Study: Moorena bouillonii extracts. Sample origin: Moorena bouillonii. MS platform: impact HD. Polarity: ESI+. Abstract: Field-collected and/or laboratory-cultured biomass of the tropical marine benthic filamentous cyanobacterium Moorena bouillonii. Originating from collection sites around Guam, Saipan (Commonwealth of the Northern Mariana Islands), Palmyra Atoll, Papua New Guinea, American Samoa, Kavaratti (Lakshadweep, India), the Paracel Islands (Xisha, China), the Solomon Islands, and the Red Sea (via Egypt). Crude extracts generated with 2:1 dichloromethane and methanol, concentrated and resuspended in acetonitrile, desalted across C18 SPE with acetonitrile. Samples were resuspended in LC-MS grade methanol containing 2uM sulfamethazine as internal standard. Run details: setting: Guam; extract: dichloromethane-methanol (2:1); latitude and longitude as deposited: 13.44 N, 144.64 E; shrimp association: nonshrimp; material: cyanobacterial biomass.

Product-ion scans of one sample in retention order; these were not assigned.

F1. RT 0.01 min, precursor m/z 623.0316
strong (>30%): 477.9853 540.0042 558.0149 623.0321
medium (5-30%): 289.9306 331.9436 351.9514 393.9638 413.9706 415.9664 455.9827 457.9774 475.9898 541.0070

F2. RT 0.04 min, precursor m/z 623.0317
strong (>30%): 477.9853 540.0042 558.0150 623.0315
medium (5-30%): 289.9313 331.9436 351.9514 393.9635 413.9704 415.9656 455.9824 457.9781 475.9899 541.0067

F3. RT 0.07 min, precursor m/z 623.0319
strong (>30%): 477.9856 540.0037 623.0316
medium (5-30%): 289.9307 331.9435 351.9508 393.9632 413.9709 415.9665 455.9828 457.9780 475.9893 541.0064 558.0145

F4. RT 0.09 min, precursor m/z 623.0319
strong (>30%): 477.9851 540.0038 558.0148 623.0316
medium (5-30%): 289.9298 331.9435 351.9504 393.9631 413.9709 415.9662 455.9826 457.9789 475.9900 541.0067

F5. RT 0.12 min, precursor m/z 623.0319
strong (>30%): 477.9850 540.0039 623.0315
medium (5-30%): 289.9305 331.9432 351.9510 393.9638 413.9704 415.9663 455.9825 457.9781 475.9895 541.0066 558.0147

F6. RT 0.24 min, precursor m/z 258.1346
strong (>30%): 213.0724
medium (5-30%): 119.0230 144.0324 152.0384 157.0427 167.0644 170.0510 185.0764 195.0617 198.0499 214.0766
weak (<5%): 157.0792 165.0487 171.0596

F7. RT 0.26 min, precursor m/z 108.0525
strong (>30%): 108.0526
medium (5-30%): 65.0046 92.0192 93.0277 106.0366
weak (<5%): 67.0182 80.0196 94.0285

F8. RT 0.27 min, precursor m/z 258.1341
strong (>30%): 213.0734
medium (5-30%): 91.0237 119.0227 142.0527 152.0389 157.0410 157.0775 165.0487 167.0640 170.0520 185.0765 195.0609 198.0498 214.0763

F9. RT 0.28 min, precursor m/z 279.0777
strong (>30%): 108.0160 124.0606 155.9886 204.0253
medium (5-30%): 92.0191 95.0302 122.0445 125.0634 186.0132 213.0959 279.0773
weak (<5%): 109.0198 123.0520 205.0283

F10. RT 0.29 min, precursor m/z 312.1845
strong (>30%): 213.0730
medium (5-30%): 100.0827 119.0226 167.0638 185.0760 195.0613 214.0772
weak (<5%): 83.0539 152.0384 157.0419 165.0489 170.0510 186.0779 198.0481

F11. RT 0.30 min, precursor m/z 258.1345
strong (>30%): 213.0729
medium (5-30%): 91.0241 119.0214 133.0387 157.0412 157.0785 165.0489 166.0566 167.0631 170.0495 185.0767 195.0635 198.0476 214.0771

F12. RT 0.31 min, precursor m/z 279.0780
strong (>30%): 108.0160 124.0607 155.9884 204.0254
medium (5-30%): 92.0191 95.0302 122.0450 125.0632 186.0134 213.0959 279.0776
weak (<5%): 109.0193 110.0318 123.0513

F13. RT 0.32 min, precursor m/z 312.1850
strong (>30%): 213.0732
medium (5-30%): 100.0833 107.0210 119.0229 167.0635 185.0768 195.0615 206.1353 214.0770
weak (<5%): 152.0393 157.0420 157.0787 170.0514 171.0578

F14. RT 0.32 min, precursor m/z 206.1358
strong (>30%): 107.0204
medium (5-30%): 79.0208 83.0548 91.0259 93.0397 95.0187 100.0865 105.0162 105.0400 120.0532

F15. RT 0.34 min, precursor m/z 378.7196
strong (>30%): 86.0651 164.0851 211.1263 324.2176
medium (5-30%): 98.0307 114.0640 121.0380 126.0289 129.0223 142.0620 149.0982 165.0883 196.1140 325.2209

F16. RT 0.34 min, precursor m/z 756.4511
strong (>30%): 211.1258 324.2177 437.3063
medium (5-30%): 98.0306 126.0288 142.0626 196.1138 212.1288 274.1299 325.2204 438.3109 628.4090 629.4096
weak (<5%): 195.1303

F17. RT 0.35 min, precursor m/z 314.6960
strong (>30%): 100.0825 107.0202 164.0849 206.1362 213.0725
medium (5-30%): 86.0653 98.0304 121.0376 135.0559 195.0614 211.1261 214.0777 236.0916 312.1836

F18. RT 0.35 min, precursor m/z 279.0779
strong (>30%): 108.0163 124.0605 155.9884 186.0138 204.0251
medium (5-30%): 91.0234 92.0198 105.0418 111.0130 129.0429 131.0253 213.0978 219.0616 279.0750

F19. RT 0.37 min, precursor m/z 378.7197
strong (>30%): 164.0850 211.1267 324.2192
medium (5-30%): 86.0649 98.0302 114.0640 121.0366 126.0281 129.0226 142.0620 149.0983 196.1144 325.2201 377.1848

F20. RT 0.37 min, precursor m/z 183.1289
strong (>30%): 72.0470 97.9389
medium (5-30%): 79.0233 85.0376 88.9224 90.8740 97.0351 98.8683 104.0334 113.9351 118.9115 131.9499 165.0466 181.0413

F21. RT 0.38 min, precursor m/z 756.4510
strong (>30%): 211.1270 324.2184 437.3053
medium (5-30%): 86.0657 98.0317 126.0291 142.0619 195.1293 196.1120 325.2207 438.3102 602.0229 628.4019 629.4114

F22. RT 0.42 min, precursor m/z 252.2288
strong (>30%): 170.1437 252.2286
medium (5-30%): 71.0264 83.0535 88.0551 125.0808 207.1676 222.0743 223.0766
weak (<5%): 95.0545 153.1142 167.0634 171.1458 180.0616

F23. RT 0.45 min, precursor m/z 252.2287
strong (>30%): 125.0817 170.1438 252.2280
medium (5-30%): 71.0265 83.0534 88.0559 222.0758
weak (<5%): 91.0248 105.0051 167.0632 171.1475 194.0499 207.1669 207.9707

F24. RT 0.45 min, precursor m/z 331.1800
strong (>30%): 203.0876 331.1807
medium (5-30%): 117.0419 145.0420 157.0434 161.0741 171.0582 172.0627 204.0917 215.0884 225.0745 227.1252 250.1075 313.1688

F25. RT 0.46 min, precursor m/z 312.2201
strong (>30%): 219.1572
medium (5-30%): 94.0346 203.1249 220.1611
weak (<5%): 119.0592 133.0773 159.0578 161.0743 161.1089 175.1289 187.0934 204.1273 221.1634

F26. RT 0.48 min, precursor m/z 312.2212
strong (>30%): 219.1570
medium (5-30%): 94.0348 203.1250 220.1602
weak (<5%): 119.0592 121.0752 143.0598 161.1114 175.1236 204.1268 221.1634

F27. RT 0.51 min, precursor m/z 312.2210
strong (>30%): 219.1571
medium (5-30%): 94.0353 203.1238 220.1602
weak (<5%): 119.0589 121.0742 143.0598 145.0777 161.1110 171.0589 187.0545 204.1301 232.0981 244.0973

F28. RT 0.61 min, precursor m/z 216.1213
strong (>30%): 134.0341
medium (5-30%): 116.0223 135.0373 216.1214
weak (<5%): 79.0214 83.0538 90.8723 91.0235 131.9047 133.9016 141.0450 149.9155 153.0419 156.9734

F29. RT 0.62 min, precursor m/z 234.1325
strong (>30%): 107.0203 121.0382
medium (5-30%): 108.0280 122.0409 128.0330 128.0801 151.0089 205.0821 215.0687
weak (<5%): 209.1158

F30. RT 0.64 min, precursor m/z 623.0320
strong (>30%): 477.9849 540.0043 623.0317
medium (5-30%): 289.9310 331.9438 351.9507 393.9635 413.9706 415.9664 455.9827 457.9792 475.9892 541.0065 558.0153

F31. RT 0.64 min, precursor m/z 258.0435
strong (>30%): 107.0204
medium (5-30%): 108.0244 135.9967 151.9935 198.1673 215.0699
weak (<5%): 77.0075 79.0226 95.0186 109.0752 117.0431 129.0470 130.9773 163.9969

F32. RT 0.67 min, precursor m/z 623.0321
strong (>30%): 477.9853 540.0038 623.0316
medium (5-30%): 289.9308 331.9432 351.9523 393.9632 413.9711 415.9662 455.9833 457.9798 475.9893 541.0067 558.0148

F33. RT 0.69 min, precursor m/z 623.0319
strong (>30%): 477.9851 540.0038 623.0313
medium (5-30%): 289.9310 331.9442 351.9518 393.9636 413.9708 415.9656 455.9828 457.9785 475.9903 541.0072 558.0142

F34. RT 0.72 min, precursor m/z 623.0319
strong (>30%): 477.9850 540.0042 558.0149 623.0316
medium (5-30%): 289.9313 331.9435 351.9514 393.9633 413.9710 415.9662 455.9824 457.9778 475.9893 541.0068

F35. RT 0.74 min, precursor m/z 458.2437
strong (>30%): 244.0977 376.1618
medium (5-30%): 245.0991 246.1103 326.1779 358.1517 360.1666 377.1650 378.1744 458.2428
weak (<5%): 328.1965 359.1523 397.1297 455.2093

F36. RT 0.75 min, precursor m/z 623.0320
strong (>30%): 477.9857 540.0038 623.0320
medium (5-30%): 289.9311 331.9432 351.9510 393.9636 413.9708 415.9662 455.9830 475.9893 541.0064 558.0157
weak (<5%): 457.9796

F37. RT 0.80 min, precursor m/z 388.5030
strong (>30%): 148.9992 247.0687 263.1498 331.1153 355.1818 356.2159 358.2288 386.2592
medium (5-30%): 157.0773 164.0513 245.0831 313.0785 359.2343 386.1963

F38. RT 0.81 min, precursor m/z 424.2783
strong (>30%): 135.0556 175.0912 424.2787
medium (5-30%): 112.0851 114.1003 147.0947 149.0381 176.0957 213.0757 231.0645 307.1578 340.1607 342.1974 343.2014

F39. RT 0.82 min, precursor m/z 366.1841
strong (>30%): 148.0013 183.1648
medium (5-30%): 87.9883 107.0547 116.0251 133.0756 184.1472 184.1696 213.0722 349.3124 366.1821
weak (<5%): 129.0412 149.9982 284.2865

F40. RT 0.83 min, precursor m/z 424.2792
strong (>30%): 114.1002 175.0899 342.1969 424.2794
medium (5-30%): 105.0427 130.9748 135.0553 149.0355 176.0930 231.0659 232.0678 307.1568 340.1628 373.1141

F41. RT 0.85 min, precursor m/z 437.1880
strong (>30%): 437.1869
medium (5-30%): 100.0820 352.1603
weak (<5%): 107.0188 159.0617 236.0906 244.0959 245.0800 255.0657 353.1588 354.1680 380.2096 434.2346 435.2363

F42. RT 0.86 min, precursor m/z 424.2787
strong (>30%): 114.1004 175.0911 424.2786
medium (5-30%): 105.0417 112.0848 117.0431 135.0550 149.0352 156.1143 157.0763 176.0955 342.1969 343.1999 373.1123

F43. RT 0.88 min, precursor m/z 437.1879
strong (>30%): 437.1878
medium (5-30%): 100.0825 303.1074 352.1604 353.1667
weak (<5%): 114.1014 117.0429 231.0677 255.0679 269.0844 315.0868 329.1096 434.2456 435.2379

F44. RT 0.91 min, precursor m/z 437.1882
strong (>30%): 437.1881
medium (5-30%): 100.0822 352.1610 353.1651 434.2377
weak (<5%): 157.0796 203.0685 236.0936 245.0750 247.0545 269.0819 303.1025 434.1788 435.2401

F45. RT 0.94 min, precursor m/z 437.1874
strong (>30%): 437.1880
medium (5-30%): 91.0238 100.0825 352.1643 354.1771 434.2426 435.2444
weak (<5%): 155.0612 236.0864 244.0936 245.0970 269.0765 287.0978 353.1620

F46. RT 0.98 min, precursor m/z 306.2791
strong (>30%): 306.2790
medium (5-30%): 125.0811 142.1093 224.1956
weak (<5%): 83.0532 100.0834 207.1688 225.1982

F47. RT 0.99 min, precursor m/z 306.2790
strong (>30%): 306.2790
medium (5-30%): 125.0810 142.1097 224.1954
weak (<5%): 83.0538 100.0819 126.0851 207.1676 225.1987

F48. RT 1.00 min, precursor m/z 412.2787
strong (>30%): 203.0878
medium (5-30%): 133.0760 157.0413 171.0613 189.0717 193.0826 204.0895 215.0893 227.1264 229.1059 247.0999 267.1576 285.1718 308.0527

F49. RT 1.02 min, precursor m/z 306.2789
strong (>30%): 306.2789
medium (5-30%): 125.0813 142.1098 224.1956
weak (<5%): 83.0537 100.0827 126.0851 143.1123 179.9738 207.1672 225.1985

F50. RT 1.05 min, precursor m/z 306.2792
strong (>30%): 306.2790
medium (5-30%): 125.0814 142.1095 224.1956
weak (<5%): 83.0539 100.0828 126.0841 143.1141 207.1685 207.9703 225.1983

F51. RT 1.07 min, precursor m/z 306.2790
strong (>30%): 306.2790
medium (5-30%): 125.0810 142.1096 224.1955
weak (<5%): 83.0535 100.0827 126.0851 179.9724 207.1676 225.1985

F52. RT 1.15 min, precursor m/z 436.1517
strong (>30%): 135.0555 163.9946 208.0249
medium (5-30%): 100.0843 107.0208 135.9960 136.0581 138.0126 149.0367 151.9904 209.0259 247.0567 320.1326 352.1606

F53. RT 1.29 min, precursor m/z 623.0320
strong (>30%): 477.9855 540.0037 558.0146 623.0317
medium (5-30%): 289.9306 331.9438 351.9514 393.9637 413.9708 415.9658 455.9826 457.9783 475.9898 541.0074

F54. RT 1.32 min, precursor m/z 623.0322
strong (>30%): 477.9855 540.0040 623.0318
medium (5-30%): 289.9315 331.9433 351.9510 393.9640 413.9706 415.9669 455.9831 475.9899 541.0062 558.0151
weak (<5%): 457.9791

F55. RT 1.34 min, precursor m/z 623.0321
strong (>30%): 477.9858 540.0045 558.0157 623.0317
medium (5-30%): 289.9312 331.9445 351.9519 393.9631 413.9700 415.9677 455.9830 457.9789 475.9900 541.0082

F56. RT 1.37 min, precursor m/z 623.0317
strong (>30%): 477.9861 540.0042 558.0153 623.0320
medium (5-30%): 289.9318 331.9442 351.9511 393.9639 413.9695 415.9663 455.9823 457.9791 475.9901 541.0062

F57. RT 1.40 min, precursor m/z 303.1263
strong (>30%): 105.0048 105.0413 147.0209 225.0732
medium (5-30%): 109.0731 129.0439 165.9582 183.0627 199.0575 213.1081 226.0800 255.1944 300.9800 303.1268

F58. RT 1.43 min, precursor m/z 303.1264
strong (>30%): 105.0046 105.0412 225.0744
medium (5-30%): 77.0054 106.0077 147.0202 226.0773 303.1281
weak (<5%): 91.0247 95.0202 148.0216 199.0918 213.1087 227.0808

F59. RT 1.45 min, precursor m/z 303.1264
strong (>30%): 105.0048 105.0407 225.0739
medium (5-30%): 95.0184 106.0094 147.0213 303.1277
weak (<5%): 95.0545 103.0243 106.0454 121.0002 199.0567 199.1277 226.0769

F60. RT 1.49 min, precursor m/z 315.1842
strong (>30%): 187.0915
medium (5-30%): 131.0607 147.0566 157.0421 171.0589 188.0952 199.0929 209.1149 213.1097 227.1268 315.1837
weak (<5%): 129.0428 145.0421 173.0750
